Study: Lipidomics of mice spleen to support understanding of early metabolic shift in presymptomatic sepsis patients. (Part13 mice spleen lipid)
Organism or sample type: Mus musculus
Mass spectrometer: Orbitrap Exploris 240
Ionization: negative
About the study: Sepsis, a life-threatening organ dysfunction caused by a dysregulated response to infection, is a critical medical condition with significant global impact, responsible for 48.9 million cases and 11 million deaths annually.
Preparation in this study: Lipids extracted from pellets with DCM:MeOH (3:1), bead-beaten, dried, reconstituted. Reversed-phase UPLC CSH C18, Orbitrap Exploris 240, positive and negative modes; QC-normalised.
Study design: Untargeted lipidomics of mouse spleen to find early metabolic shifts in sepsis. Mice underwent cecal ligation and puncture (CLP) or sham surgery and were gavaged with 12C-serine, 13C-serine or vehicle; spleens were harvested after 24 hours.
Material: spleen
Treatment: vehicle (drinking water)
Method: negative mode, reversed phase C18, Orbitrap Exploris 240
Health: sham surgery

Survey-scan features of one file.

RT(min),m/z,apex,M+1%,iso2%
4.76,839.173,4.8e5,58,-
4.76,906.062,4.7e5,-,-
4.76,838.175,4.6e5,-,-
4.76,916.191,4.5e5,-,-
4.76,886.115,4.4e5,76,-
4.76,243.053,4.0e5,-,-
4.76,227.494,3.9e5,-,-
4.76,858.115,3.6e5,-,-
4.76,941.146,3.4e5,92,-
4.76,847.160,3.0e5,-,-
4.76,847.206,2.9e5,-,-
4.76,917.168,2.8e5,-,-
4.76,864.193,2.7e5,-,-
4.76,200.802,2.3e5,-,-
4.77,828.196,6.8e5,-,-
4.77,804.099,6.6e5,-,-
4.77,923.142,5.8e5,68,63
4.77,581.140,3.6e5,-,-
4.77,970.101,3.4e5,-,-
4.78,871.184,5.0e5,88,-
4.78,837.175,4.3e5,-,-
4.78,847.086,3.7e5,80,65
4.78,784.187,3.4e5,-,-
4.78,952.096,2.8e5,94,-
4.78,570.846,2.5e5,-,-
4.78,507.121,2.1e5,-,-
4.79,857.115,3.8e5,-,-
4.80,508.876,2.2e5,-,-
4.80,845.165,1.6e5,-,-
4.81,944.066,5.0e5,-,-
4.81,881.062,2.4e5,-,-
4.81,915.090,2.2e5,55,-
4.81,954.095,1.7e5,-,-
4.81,848.162,1.6e5,72,-
4.82,922.027,6.3e5,68,-
4.82,905.061,6.0e5,-,-
4.82,942.068,5.2e5,-,-
4.82,891.091,2.2e5,-,-
4.82,890.092,2.1e5,-,-
4.82,918.165,1.7e5,-,-
4.82,928.064,1.4e5,-,-
4.83,918.032,6.8e5,67,-
4.83,907.060,5.4e5,-,-
4.83,946.064,1.8e5,-,-
4.85,695.129,2.1e5,64,45
4.85,887.505,1.2e5,53,-
4.91,870.008,2.5e5,-,-
4.92,905.978,1.1e6,65,60
4.92,903.980,8.5e5,62,-
4.92,877.113,6.3e5,63,77
4.92,938.089,4.2e5,78,88
4.92,930.062,2.9e5,82,64
4.92,871.007,2.8e5,65,52
4.92,965.989,2.6e5,50,47
4.92,974.020,2.6e5,63,88
4.92,912.016,2.1e5,64,-
4.92,948.118,2.0e5,56,64
4.92,937.013,1.7e5,66,-
4.92,203.082,1.5e5,-,-
4.92,581.049,1.3e5,-,-
4.93,779.115,9.2e5,75,82
4.93,857.131,9.0e5,70,50
4.93,934.066,5.1e5,65,48
4.93,869.010,2.7e5,-,-
4.93,919.164,2.0e5,64,67
4.93,963.991,1.8e5,80,-
4.93,787.147,1.8e5,67,-
4.93,879.038,1.4e5,-,-
4.94,806.135,4.4e5,81,64
4.94,699.094,3.6e5,45,53
4.94,810.035,1.6e5,36,-
4.94,881.036,1.4e5,-,-
4.95,799.140,1.9e5,80,70
4.95,818.066,1.6e5,66,77
4.95,939.013,1.5e5,-,-
5.01,920.031,1.7e5,-,-
5.04,850.056,1.3e5,51,35
5.10,929.968,1.3e5,65,54
5.12,803.104,2.3e5,66,54
5.12,588.466,1.6e5,38,-
5.12,849.111,1.5e5,75,65
5.12,917.098,1.4e5,65,64
5.13,953.121,2.8e5,77,81
5.14,863.505,1.9e5,51,-
5.15,708.021,9.2e5,42,23
5.15,563.130,8.6e5,54,30
5.15,667.135,7.7e5,57,46
5.15,728.107,7.0e5,59,68
5.15,718.047,5.5e5,40,8
5.15,764.037,5.0e5,70,78
5.15,756.005,3.3e5,35,39
5.15,738.135,3.1e5,-,-
5.15,693.997,2.8e5,-,-
5.15,739.136,2.4e5,62,28
5.15,788.074,2.4e5,57,80
5.15,769.145,2.3e5,59,50
5.15,745.112,2.2e5,61,57
5.15,712.058,2.1e5,54,-
5.15,709.181,2.0e5,47,32
5.15,720.078,1.8e5,47,48
